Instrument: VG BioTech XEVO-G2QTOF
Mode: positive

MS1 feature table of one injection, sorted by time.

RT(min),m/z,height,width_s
12.04,335.200,4.6e2,2
12.04,367.190,2.9e2,1
12.04,236.143,5.5e2,1
12.04,104.104,3.8e2,1
12.04,617.445,5.8e2,2
12.04,617.432,4.4e2,1
12.04,240.161,3.3e2,2
12.04,837.575,5.6e2,2
12.04,289.142,5.3e2,2
12.05,661.470,5.8e2,1
12.05,234.963,5.6e2,2
12.05,529.388,4.0e2,1
12.05,254.153,3.8e2,1
12.05,573.414,2.9e2,1
12.05,354.403,3.3e2,1
12.06,749.517,4.9e2,1
12.06,367.184,3.0e2,1
12.06,640.536,3.0e2,1
12.06,184.131,3.4e2,2
12.06,233.078,3.1e2,1
12.06,153.141,3.9e2,1
12.06,837.560,3.8e2,1
12.06,153.138,8.2e2,1
12.07,617.436,4.1e2,1
12.07,254.152,3.3e2,1
12.07,573.410,3.2e2,2
12.07,367.192,3.5e2,1
12.07,793.538,5.3e2,1
12.07,338.342,4.9e2,3
12.07,351.183,4.0e2,1
12.07,354.409,4.0e2,3
12.07,245.115,6.6e2,2
12.08,240.159,3.6e2,1
12.08,224.158,5.5e2,1
12.08,349.174,5.6e2,2
12.08,749.539,3.5e2,1
12.08,146.979,4.5e2,2
12.08,351.198,4.0e2,3
12.08,661.471,4.0e2,2
12.08,130.159,5.4e2,1
12.08,184.135,4.7e2,1
12.08,236.958,4.0e2,1
12.09,245.119,5.7e2,1
12.09,234.965,4.3e2,1
12.09,617.436,4.3e2,1
12.10,349.172,3.4e2,1
12.10,525.224,3.1e2,1
12.10,254.154,4.0e2,2
12.10,289.141,5.4e2,1
12.10,236.962,4.6e2,1
12.11,466.335,7.8e2,1
12.11,335.198,4.3e2,2
12.11,289.145,5.9e2,2
12.11,111.021,3.4e2,1
12.12,184.132,3.2e2,3
12.12,200.128,5.0e2,6
12.12,236.150,4.1e2,2
12.12,100.074,3.4e2,1
12.12,185.121,2.9e2,1
12.12,234.965,5.4e2,1
12.12,472.438,4.2e2,3
12.12,472.446,3.0e2,2
12.13,335.202,4.9e2,2
12.13,234.962,4.7e2,3
12.13,130.157,4.5e2,1
12.13,251.187,3.2e2,2
12.13,338.338,5.6e2,1
12.13,236.962,5.0e2,1
12.13,428.384,3.6e2,3
12.13,245.111,3.2e2,1
12.14,466.334,6.9e2,2
12.14,254.154,4.1e2,1
12.14,245.115,7.8e2,5
12.15,466.340,5.2e2,1
12.15,171.145,3.3e2,1
12.15,170.096,2.9e2,1
12.15,184.132,5.0e2,4
12.16,335.196,4.3e2,2
12.16,351.192,3.6e2,1
12.16,349.175,5.0e2,2
12.16,130.157,4.6e2,1
12.17,254.157,4.1e2,2
12.17,240.159,3.3e2,2
12.17,202.181,3.1e2,2
12.17,142.096,2.9e2,1
12.17,351.197,3.9e2,1
12.18,236.960,5.3e2,2
12.18,466.337,4.0e2,2
12.18,146.979,5.1e2,2
12.18,365.165,3.1e2,1
12.19,124.086,6.9e2,3
12.19,335.200,5.3e2,1
12.19,236.143,4.5e2,10
12.19,200.126,5.1e2,1
12.19,367.186,4.0e2,1
12.20,365.170,3.6e2,1
12.20,465.326,7.9e2,1
12.20,245.116,7.9e2,3
12.20,171.149,6.2e2,12
12.20,236.964,5.1e2,4
12.20,231.100,3.5e2,0
12.20,236.148,3.5e2,1
12.21,171.145,3.2e2,1
12.21,367.184,3.4e2,1
12.21,254.158,3.8e2,1
12.23,245.120,5.0e2,1
12.23,335.195,4.3e2,2
12.23,465.339,5.1e2,1
12.23,349.173,3.3e2,2
12.24,104.107,6.3e2,1
12.24,153.139,4.8e2,1
12.24,245.115,7.0e2,5
12.24,171.148,5.0e2,1
12.24,200.130,5.9e2,2
12.24,363.160,3.7e2,1
12.25,234.963,5.7e2,5
12.25,236.963,6.4e2,2
12.25,254.151,3.7e2,1
12.25,289.142,4.3e2,1
12.26,354.405,3.5e2,1
12.26,130.160,4.0e2,2
12.26,171.149,5.0e2,1
12.26,254.154,4.0e2,2
12.27,349.178,5.1e2,2
12.27,100.077,3.1e2,1
12.27,335.201,3.5e2,1
12.27,240.160,3.6e2,2
12.28,153.137,6.6e2,3
12.28,338.340,3.0e2,1
12.28,351.189,3.3e2,1
12.28,367.182,3.3e2,1
12.28,143.122,3.7e2,1
12.28,200.126,3.7e2,1
12.28,130.160,4.7e2,1
12.28,184.131,3.9e2,2
12.28,143.129,3.0e2,1
12.29,234.962,6.0e2,4
12.29,289.143,4.4e2,1
12.30,335.198,5.2e2,3
12.31,200.128,5.2e2,5
12.31,236.144,4.8e2,6
12.31,111.020,3.1e2,2
12.31,153.138,6.1e2,1
12.32,171.147,5.6e2,2
12.32,231.102,3.1e2,1
12.32,236.964,6.5e2,3
12.32,130.158,5.1e2,5
12.32,351.194,3.2e2,1
12.32,289.142,5.2e2,2
12.32,234.966,5.6e2,1
12.32,349.174,3.6e2,3
12.34,153.140,5.6e2,1
12.34,381.168,2.9e2,1
12.35,254.157,3.3e2,2
12.35,202.180,3.5e2,4
12.35,171.149,6.3e2,2
12.35,146.980,4.9e2,8
12.36,289.143,5.4e2,1
12.36,240.159,3.3e2,3
12.36,354.410,3.1e2,1
12.36,236.962,5.8e2,2
12.36,245.115,6.8e2,4
12.37,100.076,2.9e2,1
12.37,184.133,5.5e2,5
12.38,245.112,5.5e2,1
12.38,234.963,6.5e2,3
12.38,367.190,3.0e2,3
12.38,365.175,3.1e2,2
12.39,351.193,3.9e2,2
12.39,363.157,3.7e2,1
12.39,236.140,4.4e2,3
12.40,234.967,5.1e2,1
12.40,240.157,4.0e2,1
12.40,111.020,3.5e2,4
12.40,365.167,3.3e2,1
12.41,234.958,5.1e2,1
12.41,351.199,3.1e2,1
12.41,245.116,7.0e2,3
12.41,349.173,3.0e2,1
12.42,224.168,7.6e2,1
12.42,335.197,3.9e2,4
12.42,143.123,3.5e2,1
12.42,200.129,5.7e2,1
12.42,171.148,5.9e2,3
12.43,184.134,4.6e2,1
12.43,236.150,3.2e2,1
12.43,365.170,3.3e2,1
12.43,367.190,3.8e2,2
12.44,289.142,4.2e2,2
12.44,254.155,3.7e2,2
12.44,537.169,2.9e2,1
12.45,366.369,4.0e2,2
12.45,558.089,5.1e2,1
12.45,569.353,3.8e2,1
12.45,558.102,5.0e2,2
12.45,559.097,4.9e2,3
12.45,184.133,4.8e2,1
12.46,536.166,5.8e2,3
12.46,171.144,3.3e2,1
12.46,236.963,6.9e2,9
12.46,104.108,4.0e2,3
12.46,170.096,3.1e2,2
12.48,558.092,5.9e2,3
12.49,367.190,3.9e2,3
12.49,569.361,3.0e2,2
12.49,351.189,4.8e2,3
12.49,234.961,6.1e2,3
12.49,200.128,4.5e2,3
12.49,536.158,4.9e2,2
12.50,202.174,3.2e2,1
12.51,349.179,5.3e2,5
12.51,381.168,3.0e2,1
12.51,559.090,3.1e2,2
12.51,245.113,5.7e2,2
12.51,254.152,4.3e2,1
12.51,240.158,3.4e2,1
12.52,289.137,4.3e2,5
12.52,171.149,5.7e2,4
12.52,557.085,5.5e2,1
12.52,143.124,7.0e2,0
12.52,559.101,3.1e2,2
12.53,335.198,4.2e2,1
12.53,558.090,3.1e2,1
12.53,104.110,3.3e2,1
12.54,130.161,2.9e2,1
12.54,236.961,5.2e2,1
12.54,254.155,3.3e2,0
12.54,536.163,5.0e2,2
12.54,184.136,4.2e2,2
12.54,245.116,6.4e2,3
12.54,124.089,4.6e2,1
12.55,143.127,4.8e2,2
12.55,254.152,4.7e2,1
12.55,413.165,3.0e2,1
12.55,335.205,3.3e2,1
12.56,234.962,6.9e2,4
12.56,353.208,3.3e2,1
12.56,236.964,5.5e2,2
12.56,289.142,4.5e2,4
12.56,245.112,4.9e2,1
12.56,200.128,4.4e2,4
12.56,143.124,3.8e2,1
12.57,335.198,5.0e2,1
12.57,367.191,3.9e2,1
12.57,351.195,3.5e2,1
12.57,349.178,5.1e2,1
12.57,536.165,3.2e2,2
12.57,557.105,2.9e2,1
12.57,234.965,4.9e2,1
12.58,254.150,4.9e2,1
12.58,130.159,7.3e2,2
12.58,202.180,4.8e2,1
12.58,349.175,4.1e2,3
12.59,234.961,5.1e2,1
12.59,335.196,3.3e2,1
12.59,289.140,4.5e2,2
12.60,184.134,6.5e2,1
12.60,234.966,3.6e2,1
12.61,335.200,4.5e2,2
12.61,289.147,4.0e2,0
12.61,254.154,7.1e2,7
12.61,143.126,6.5e2,3
12.61,200.130,4.6e2,1
12.62,234.962,5.5e2,1
12.62,236.963,6.8e2,4
12.62,171.146,4.2e2,1
12.62,200.124,3.2e2,0
12.62,234.966,6.4e2,1
12.63,351.195,3.0e2,1
12.64,234.964,5.5e2,1
12.64,146.980,5.4e2,4
12.64,351.190,4.6e2,2
12.64,187.126,2.9e2,1
12.64,236.139,4.0e2,1
12.64,335.197,3.4e2,1
12.65,184.136,4.8e2,1
12.65,200.126,5.0e2,3
12.65,202.181,4.3e2,1
12.66,289.143,3.8e2,1
12.66,349.176,3.5e2,1
12.67,245.115,6.8e2,5
12.67,143.122,4.1e2,1
12.67,200.132,4.1e2,1
12.68,184.128,4.2e2,1
12.68,351.193,3.6e2,1
12.69,234.966,5.2e2,3
12.69,236.148,3.1e2,1
12.69,104.107,7.0e2,1
12.69,236.965,5.7e2,1
12.69,143.126,5.1e2,1
12.69,236.140,3.4e2,1
12.70,171.149,4.6e2,1
12.70,153.128,3.2e2,1
12.71,184.135,4.1e2,1
12.71,158.117,3.3e2,3
12.73,146.977,4.8e2,2
12.73,234.971,3.9e2,1
12.73,245.112,6.2e2,2
12.74,100.075,3.5e2,1
12.74,231.098,2.9e2,1
12.74,184.132,4.7e2,3
12.74,236.144,3.7e2,2
12.74,200.128,4.3e2,2
12.75,367.180,3.4e2,1
12.75,153.138,3.0e2,2
12.75,146.984,4.8e2,1
12.75,349.176,3.5e2,3
12.75,236.961,5.3e2,2
12.76,289.142,3.9e2,2
12.76,234.962,6.8e2,2
12.76,236.966,4.9e2,1
12.76,200.122,2.9e2,1
12.77,245.113,5.3e2,1
12.77,146.980,7.0e2,3
12.77,240.159,3.2e2,1
12.77,415.100,3.2e2,1
12.77,286.907,7.2e2,0
12.77,314.907,4.1e2,0
12.77,169.045,4.0e2,1
12.77,204.086,3.6e2,1
12.77,243.885,3.5e2,1
12.77,649.118,2.9e2,1
12.77,226.011,7.3e2,0
12.77,382.928,6.8e2,1
12.77,257.940,6.3e2,0
12.77,158.117,5.9e2,1
12.77,249.044,5.7e2,1
12.77,438.042,5.7e2,1
12.77,95.044,5.6e2,1
12.77,411.109,5.1e2,1
12.77,341.899,4.7e2,1
12.77,147.951,4.2e2,1
12.77,121.064,4.1e2,1
12.77,391.043,3.9e2,1
12.77,355.932,3.9e2,1
12.77,409.190,3.8e2,1
12.77,336.917,3.3e2,1
12.77,228.008,3.1e2,1
12.77,132.137,3.1e2,1
12.78,190.979,7.8e2,0
12.78,132.530,7.5e2,3
12.78,411.095,7.4e2,1
12.78,137.963,7.2e2,2
12.78,249.123,6.6e2,1
12.78,425.158,5.2e2,1
12.78,180.005,4.9e2,0
12.78,455.128,4.6e2,1
12.78,353.088,4.4e2,2
12.78,118.085,4.3e2,1
12.78,221.993,4.3e2,1
12.78,100.509,3.8e2,1
12.78,335.111,3.7e2,1
12.78,268.950,3.6e2,1
12.78,73.530,3.6e2,1
12.78,201.019,3.3e2,3
12.78,321.118,3.2e2,1
12.78,132.139,3.0e2,1
12.78,183.961,7.6e2,1
12.78,138.056,4.8e2,1
12.78,113.517,3.9e2,1
12.78,85.026,3.0e2,1
12.78,176.009,4.3e2,1
12.78,236.993,4.1e2,1
12.78,648.213,3.9e2,1
12.78,392.026,3.1e2,1
12.78,353.080,3.0e2,1
12.78,307.081,3.0e2,1
12.78,145.049,4.8e2,1
12.78,136.063,3.0e2,1
12.78,203.563,7.7e2,1
12.78,399.049,4.2e2,1
12.78,85.030,3.6e2,1
12.79,343.923,7.5e2,1
12.79,183.966,5.4e2,1
12.79,315.930,3.5e2,2
12.79,160.024,7.1e2,1
12.79,221.537,5.1e2,1
12.79,282.994,4.8e2,1
12.79,176.970,3.6e2,1
12.79,181.982,6.7e2,1
12.79,94.545,4.5e2,1
12.79,176.962,3.5e2,1
12.79,309.010,3.2e2,1
12.79,98.961,4.8e2,2
12.79,218.983,3.7e2,1
12.79,289.988,3.1e2,1
12.79,182.019,3.0e2,0
12.79,304.916,2.9e2,1
12.80,117.960,5.7e2,1
12.80,92.500,5.3e2,1
12.80,89.008,4.9e2,1
12.80,92.005,3.9e2,2
12.80,285.914,3.2e2,1
12.80,153.960,5.8e2,3
12.80,289.891,4.6e2,0
12.80,73.532,3.3e2,1
12.80,226.013,3.2e2,1
12.80,284.917,3.1e2,1
12.80,154.965,8.2e2,2
12.80,293.881,7.5e2,1
